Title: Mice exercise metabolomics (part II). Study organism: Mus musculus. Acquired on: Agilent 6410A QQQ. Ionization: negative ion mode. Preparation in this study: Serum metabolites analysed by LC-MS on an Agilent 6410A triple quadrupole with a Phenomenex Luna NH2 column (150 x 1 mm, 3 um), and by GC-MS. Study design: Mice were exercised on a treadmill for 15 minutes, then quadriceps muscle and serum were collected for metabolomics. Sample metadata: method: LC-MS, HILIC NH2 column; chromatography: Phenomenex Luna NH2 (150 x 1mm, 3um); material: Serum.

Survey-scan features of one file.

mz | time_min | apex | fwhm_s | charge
234.006 | 32.60 | 8.3e2 | 60 | -
248.046 | 32.62 | 1.7e3 | 60 | -
258.924 | 32.63 | 2.3e3 | 48 | -
250.980 | 32.63 | 8.1e2 | 8 | -
326.032 | 32.67 | 8.0e2 | 16 | -
330.976 | 32.68 | 8.2e2 | 10 | -
174.957 | 32.73 | 9.9e2 | 74 | -
171.143 | 32.78 | 1.5e3 | 5 | -
248.048 | 32.80 | 1.8e3 | 10 | -
256.241 | 32.80 | 1.4e3 | 7 | -
209.071 | 32.85 | 9.5e2 | 16 | -
154.949 | 32.87 | 2.6e3 | 16 | -
211.934 | 32.87 | 8.2e2 | 49 | -
195.813 | 32.90 | 2.1e3 | 37 | -
230.990 | 32.90 | 8.4e2 | 11 | -
121.030 | 32.92 | 8.8e2 | 10 | -
256.238 | 32.93 | 1.1e3 | 11 | -
199.807 | 32.93 | 1.1e3 | 92 | -
272.888 | 32.93 | 8.8e2 | 6 | -
136.937 | 33.00 | 1.5e3 | 28 | -
208.073 | 33.02 | 2.0e3 | 77 | -
227.202 | 33.03 | 1.2e3 | 8 | -
180.993 | 33.03 | 9.5e2 | 40 | -
272.883 | 33.03 | 9.4e2 | 7 | -
235.185 | 33.08 | 1.2e3 | 24 | -
256.241 | 33.08 | 1.2e3 | 8 | -
327.017 | 33.08 | 1.0e3 | 9 | -
211.066 | 33.08 | 8.6e2 | 28 | -
314.910 | 33.10 | 8.6e2 | 26 | -
141.018 | 33.12 | 9.5e2 | 66 | -
233.002 | 33.13 | 1.0e3 | 5 | -
208.076 | 33.15 | 1.6e3 | 8 | -
271.161 | 33.15 | 8.1e2 | 14 | -
227.202 | 33.17 | 1.0e3 | 5 | -
136.894 | 33.20 | 8.7e2 | 70 | -
214.917 | 33.20 | 8.2e2 | 37 | -
233.927 | 33.22 | 1.6e3 | 84 | -
209.069 | 33.23 | 9.1e2 | 23 | -
316.067 | 33.25 | 8.5e2 | 14 | -
265.150 | 33.27 | 1.1e3 | 33 | -
227.205 | 33.27 | 1.1e3 | 10 | -
271.158 | 33.28 | 9.9e2 | 20 | -
160.843 | 33.28 | 8.4e2 | 19 | -
806.991 | 33.28 | 8.1e2 | 43 | -
263.056 | 33.30 | 1.6e3 | 56 | -
230.988 | 33.30 | 1.1e3 | 19 | -
272.885 | 33.31 | 9.2e2 | 58 | -
129.093 | 33.31 | 8.2e2 | 8 | -
329.097 | 33.35 | 1.0e3 | 14 | -
130.995 | 33.38 | 1.1e3 | 82 | -
271.089 | 33.40 | 8.3e2 | 57 | -
177.044 | 33.41 | 1.1e3 | 30 | -
329.096 | 33.41 | 9.5e2 | 63 | -
325.018 | 33.43 | 1.8e3 | 15 | -
417.071 | 33.46 | 1.3e3 | 12 | 1
199.172 | 33.46 | 1.1e3 | 42 | -
233.925 | 33.48 | 1.4e3 | 8 | -
280.986 | 33.51 | 8.5e2 | 20 | -
330.922 | 33.53 | 1.4e3 | 41 | -
341.035 | 33.56 | 8.0e2 | 41 | -
234.925 | 33.58 | 1.4e3 | 40 | -
209.067 | 33.58 | 1.2e3 | 8 | -
162.841 | 33.60 | 1.0e3 | 15 | -
136.938 | 33.60 | 9.1e2 | 19 | -
154.950 | 33.61 | 3.1e3 | 124 | -
330.978 | 33.65 | 8.2e2 | 93 | -
173.958 | 33.66 | 8.4e2 | 27 | -
274.053 | 33.68 | 1.6e3 | 51 | 1
271.090 | 33.68 | 9.7e2 | 26 | -
326.031 | 33.70 | 1.0e3 | 40 | -
129.093 | 33.73 | 8.0e2 | 12 | -
180.995 | 33.75 | 8.7e2 | 17 | -
327.021 | 33.75 | 8.7e2 | 9 | -
211.065 | 33.75 | 8.2e2 | 38 | -
199.174 | 33.76 | 1.0e3 | 23 | -
227.203 | 33.78 | 1.3e3 | 29 | -
345.093 | 33.80 | 1.3e3 | 88 | -
235.183 | 33.80 | 1.2e3 | 40 | -
271.160 | 33.80 | 8.6e2 | 29 | -
162.840 | 33.86 | 8.0e2 | 22 | -
234.003 | 33.88 | 8.2e2 | 6 | -
157.126 | 33.91 | 2.9e3 | 97 | -
256.238 | 33.91 | 1.4e3 | 52 | -
177.042 | 33.91 | 1.1e3 | 10 | -
330.082 | 33.95 | 8.1e2 | 39 | -
312.911 | 33.96 | 2.0e3 | 188 | -
209.070 | 33.98 | 1.1e3 | 48 | -
177.046 | 34.00 | 1.0e3 | 6 | -
256.236 | 34.03 | 1.1e3 | 8 | -
339.036 | 34.05 | 1.5e3 | 258 | -
199.170 | 34.08 | 9.4e2 | 4 | -
271.160 | 34.10 | 9.9e2 | 48 | -
326.033 | 34.13 | 9.1e2 | 16 | -
177.044 | 34.13 | 9.0e2 | 7 | -
327.023 | 34.15 | 8.2e2 | 24 | -
364.891 | 34.16 | 8.6e2 | 33 | -
256.239 | 34.18 | 1.7e3 | 23 | -
336.904 | 34.18 | 1.1e3 | 16 | -
141.020 | 34.18 | 9.2e2 | 57 | -
274.054 | 34.20 | 1.5e3 | 19 | -
329.094 | 34.20 | 9.7e2 | 61 | -
250.041 | 34.20 | 8.7e2 | 26 | -
230.989 | 34.21 | 1.2e3 | 60 | -
257.928 | 34.21 | 8.5e2 | 12 | -
157.124 | 34.26 | 2.5e3 | 15 | -
199.174 | 34.26 | 1.0e3 | 14 | -
209.071 | 34.28 | 1.0e3 | 19 | -
180.994 | 34.28 | 8.9e2 | 25 | -
129.095 | 34.30 | 9.6e2 | 15 | -
261.059 | 34.33 | 3.6e3 | 119 | -
265.152 | 34.33 | 9.3e2 | 25 | -
233.000 | 34.35 | 1.0e3 | 8 | -
121.032 | 34.36 | 1.0e3 | 97 | -
330.920 | 34.38 | 1.3e3 | 45 | -
174.957 | 34.38 | 8.3e2 | 5 | -
241.219 | 34.40 | 8.5e2 | 30 | -
209.068 | 34.41 | 1.0e3 | 13 | -
177.041 | 34.43 | 9.9e2 | 10 | -
330.080 | 34.43 | 9.0e2 | 8 | -
235.181 | 34.45 | 1.1e3 | 6 | -
199.807 | 34.45 | 1.1e3 | 72 | -
263.056 | 34.46 | 1.6e3 | 10 | -
272.887 | 34.46 | 8.1e2 | 27 | -
234.926 | 34.48 | 1.3e3 | 34 | -
92.930 | 34.48 | 8.4e2 | 24 | -
234.010 | 34.48 | 8.1e2 | 5 | -
283.267 | 34.50 | 3.5e3 | 216 | -
208.074 | 34.50 | 1.8e3 | 72 | -
274.057 | 34.53 | 1.7e3 | 11 | -
326.029 | 34.53 | 9.0e2 | 5 | -
195.816 | 34.55 | 1.5e3 | 9 | -
233.928 | 34.55 | 1.4e3 | 7 | -
336.903 | 34.55 | 1.2e3 | 12 | -
256.241 | 34.55 | 1.2e3 | 4 | -
177.044 | 34.55 | 9.7e2 | 21 | -
261.061 | 34.56 | 3.6e3 | 7 | -
263.059 | 34.61 | 1.6e3 | 10 | -
209.072 | 34.63 | 9.8e2 | 12 | -
121.033 | 34.65 | 8.4e2 | 15 | -
162.840 | 34.73 | 8.1e2 | 11 | -
329.096 | 34.80 | 8.1e2 | 20 | -
135.974 | 34.83 | 9.1e2 | 9 | -
177.043 | 34.85 | 1.1e3 | 7 | -
199.804 | 34.85 | 1.0e3 | 8 | -
339.034 | 34.93 | 1.2e3 | 10 | -
